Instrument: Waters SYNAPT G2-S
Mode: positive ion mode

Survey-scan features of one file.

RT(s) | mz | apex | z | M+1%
550 | 907.237 | 6.1e2 | - | -
550 | 136.011 | 3.9e2 | - | -
550 | 1022.279 | 3.7e2 | - | -
550 | 251.018 | 4.5e2 | - | -
551 | 514.527 | 4.6e2 | - | -
552 | 906.244 | 6.8e2 | - | -
552 | 136.009 | 4.0e2 | - | -
552 | 240.263 | 3.7e2 | - | -
552 | 874.252 | 4.9e2 | - | -
552 | 686.180 | 5.5e2 | - | -
552 | 214.249 | 3.7e2 | - | -
552 | 334.332 | 4.1e2 | - | -
553 | 948.262 | 3.8e2 | - | -
553 | 298.173 | 5.9e2 | - | -
553 | 908.237 | 5.2e2 | - | -
553 | 262.057 | 5.0e2 | - | -
553 | 447.120 | 3.7e2 | - | -
556 | 983.256 | 3.7e2 | - | -
556 | 337.088 | 6.3e2 | - | -
556 | 489.320 | 4.7e2 | 1 | 37
556 | 336.996 | 3.9e2 | - | -
557 | 687.183 | 4.8e2 | - | -
557 | 686.180 | 4.7e2 | - | -
557 | 947.266 | 3.8e2 | 1 | 70
558 | 685.194 | 8.2e2 | - | -
558 | 536.151 | 4.5e2 | - | -
558 | 251.020 | 6.5e2 | - | -
558 | 253.027 | 3.7e2 | - | -
558 | 284.325 | 3.8e2 | - | -
559 | 874.247 | 3.8e2 | - | -
559 | 364.183 | 3.9e2 | - | -
559 | 833.226 | 8.5e2 | - | -
560 | 237.055 | 7.1e2 | - | -
560 | 263.100 | 7.8e2 | - | -
561 | 834.230 | 5.0e2 | - | -
561 | 427.296 | 4.7e2 | - | -
561 | 354.161 | 7.7e2 | - | -
561 | 514.525 | 7.0e2 | - | -
561 | 486.491 | 4.5e2 | - | -
561 | 947.267 | 4.4e2 | - | -
561 | 262.055 | 4.2e2 | - | -
562 | 279.128 | 4.4e2 | - | -
562 | 298.172 | 4.9e2 | - | -
563 | 833.225 | 8.4e2 | 1 | 48
563 | 361.090 | 4.4e2 | - | -
563 | 427.075 | 5.1e2 | - | -
563 | 834.218 | 7.2e2 | - | -
563 | 948.262 | 4.2e2 | - | -
565 | 873.239 | 3.7e2 | - | -
566 | 471.079 | 4.0e2 | - | -
567 | 686.184 | 8.1e2 | - | -
567 | 833.220 | 8.8e2 | - | -
568 | 834.224 | 5.4e2 | - | -
568 | 251.019 | 3.8e2 | - | -
568 | 337.085 | 4.2e2 | - | -
568 | 1021.279 | 3.8e2 | - | -
570 | 279.134 | 3.9e2 | - | -
571 | 92.999 | 6.9e2 | 1 | 13
571 | 447.121 | 4.3e2 | - | -
571 | 136.009 | 4.3e2 | - | -
572 | 337.089 | 6.8e2 | - | -
572 | 948.271 | 3.9e2 | - | -
572 | 284.327 | 4.2e2 | - | -
572 | 611.171 | 4.1e2 | - | -
572 | 281.145 | 4.9e2 | - | -
573 | 458.465 | 5.0e2 | - | -
573 | 262.055 | 4.9e2 | - | -
573 | 298.175 | 4.7e2 | - | -
573 | 486.496 | 4.2e2 | - | -
575 | 445.081 | 5.2e2 | - | -
575 | 350.108 | 3.8e2 | - | -
575 | 263.100 | 8.4e2 | 1 | 21
575 | 280.115 | 4.5e2 | - | -
575 | 297.141 | 8.1e2 | - | -
575 | 834.224 | 5.9e2 | - | -
575 | 253.027 | 4.4e2 | - | -
575 | 463.091 | 4.4e2 | - | -
575 | 874.243 | 3.8e2 | - | -
576 | 907.242 | 7.6e2 | - | -
576 | 761.201 | 6.5e2 | - | -
576 | 295.126 | 5.3e2 | - | -
576 | 948.260 | 3.9e2 | - | -
576 | 173.059 | 3.8e2 | - | -
577 | 427.070 | 8.0e2 | 1 | 23
577 | 133.029 | 7.8e2 | - | -
577 | 514.523 | 7.0e2 | - | -
577 | 262.057 | 5.2e2 | - | -
577 | 458.462 | 7.5e2 | - | -
577 | 759.215 | 4.4e2 | - | -
577 | 873.251 | 4.9e2 | - | -
577 | 298.174 | 5.1e2 | - | -
577 | 515.524 | 4.8e2 | - | -
577 | 336.996 | 4.4e2 | - | -
577 | 445.086 | 3.9e2 | - | -
578 | 119.014 | 6.6e2 | - | -
578 | 269.110 | 6.2e2 | - | -
578 | 237.053 | 9.0e2 | - | -
578 | 834.216 | 5.6e2 | 1 | 70
578 | 147.045 | 5.3e2 | - | -
578 | 219.082 | 3.9e2 | - | -
578 | 341.214 | 5.6e2 | - | -
578 | 514.520 | 5.0e2 | - | -
579 | 610.170 | 6.4e2 | - | -
579 | 192.070 | 4.3e2 | - | -
579 | 949.264 | 4.6e2 | - | -
579 | 486.494 | 4.0e2 | - | -
579 | 367.230 | 3.8e2 | - | -
579 | 252.035 | 3.8e2 | - | -
579 | 354.162 | 6.0e2 | 1 | 27
579 | 104.998 | 5.3e2 | - | -
580 | 906.238 | 7.2e2 | - | -
580 | 101.004 | 3.8e2 | - | -
583 | 279.133 | 5.2e2 | - | -
585 | 659.305 | 8.9e2 | - | -
585 | 584.348 | 4.4e2 | - | -
585 | 213.160 | 3.8e2 | - | -
585 | 159.114 | 3.7e2 | - | -
585 | 357.268 | 3.7e2 | - | -
587 | 716.322 | 6.8e2 | - | -
587 | 209.128 | 6.6e2 | - | -
587 | 227.138 | 5.9e2 | - | -
587 | 970.550 | 5.0e2 | 1 | 53
587 | 199.144 | 4.8e2 | - | -
587 | 165.066 | 4.5e2 | - | -
589 | 341.217 | 4.2e2 | - | -
590 | 687.185 | 4.1e2 | - | -
591 | 337.093 | 4.1e2 | - | -
591 | 324.188 | 7.3e2 | - | -
591 | 252.032 | 4.2e2 | - | -
591 | 832.227 | 7.8e2 | - | -
591 | 906.241 | 6.9e2 | - | -
591 | 471.085 | 5.2e2 | - | -
592 | 458.462 | 6.8e2 | - | -
592 | 279.131 | 5.2e2 | - | -
592 | 471.081 | 5.1e2 | - | -
592 | 262.057 | 4.3e2 | - | -
593 | 429.111 | 5.1e2 | - | -
593 | 334.330 | 4.7e2 | - | -
593 | 173.059 | 4.6e2 | - | -
593 | 336.998 | 6.0e2 | - | -
593 | 161.049 | 3.9e2 | - | -
596 | 412.104 | 4.2e2 | - | -
597 | 907.242 | 6.3e2 | - | -
597 | 685.185 | 8.5e2 | - | -
597 | 760.204 | 8.4e2 | - | -
597 | 686.187 | 7.7e2 | - | -
597 | 833.228 | 7.3e2 | - | -
597 | 447.122 | 4.8e2 | - | -
597 | 455.105 | 4.5e2 | - | -
597 | 873.249 | 6.5e2 | - | -
597 | 104.999 | 5.3e2 | - | -
597 | 908.239 | 5.1e2 | - | -
598 | 758.216 | 4.7e2 | - | -
598 | 298.170 | 4.3e2 | - | -
598 | 132.016 | 3.9e2 | - | -
598 | 252.032 | 4.5e2 | - | -
599 | 685.189 | 7.5e2 | - | -
599 | 262.055 | 6.3e2 | - | -
599 | 313.032 | 4.5e2 | - | -
600 | 324.188 | 6.9e2 | - | -
600 | 832.230 | 6.9e2 | - | -
600 | 113.003 | 7.9e2 | - | -
600 | 219.009 | 6.6e2 | - | -
601 | 833.221 | 7.9e2 | 1 | 68
601 | 514.523 | 7.5e2 | 1 | 49
601 | 761.201 | 5.1e2 | 1 | 47
601 | 81.069 | 5.1e2 | - | -
601 | 305.297 | 5.0e2 | - | -
601 | 873.242 | 4.8e2 | - | -
601 | 103.019 | 8.2e2 | - | -
602 | 908.242 | 5.4e2 | - | -
602 | 263.100 | 8.0e2 | - | -
602 | 429.111 | 3.8e2 | - | -
602 | 908.233 | 3.7e2 | - | -
602 | 313.030 | 3.7e2 | - | -
602 | 284.325 | 3.7e2 | - | -
602 | 906.237 | 6.3e2 | - | -
603 | 337.090 | 6.4e2 | - | -
603 | 279.131 | 6.3e2 | - | -
603 | 336.997 | 5.0e2 | - | -
603 | 417.058 | 4.0e2 | - | -
603 | 309.091 | 3.8e2 | - | -
603 | 62.989 | 3.8e2 | - | -
603 | 875.244 | 3.8e2 | - | -
603 | 250.074 | 8.7e2 | - | -
603 | 427.070 | 8.5e2 | - | -
603 | 129.034 | 8.9e2 | - | -
603 | 367.230 | 4.7e2 | - | -
603 | 136.009 | 4.4e2 | - | -
605 | 321.238 | 3.8e2 | - | -
605 | 161.049 | 5.2e2 | - | -
605 | 612.169 | 3.8e2 | - | -
606 | 907.248 | 4.6e2 | - | -
606 | 214.249 | 4.2e2 | - | -
606 | 281.146 | 6.0e2 | - | -
606 | 759.211 | 8.0e2 | - | -
606 | 469.300 | 3.8e2 | - | -
606 | 834.220 | 6.8e2 | - | -
606 | 265.044 | 6.2e2 | - | -
606 | 486.492 | 3.9e2 | - | -
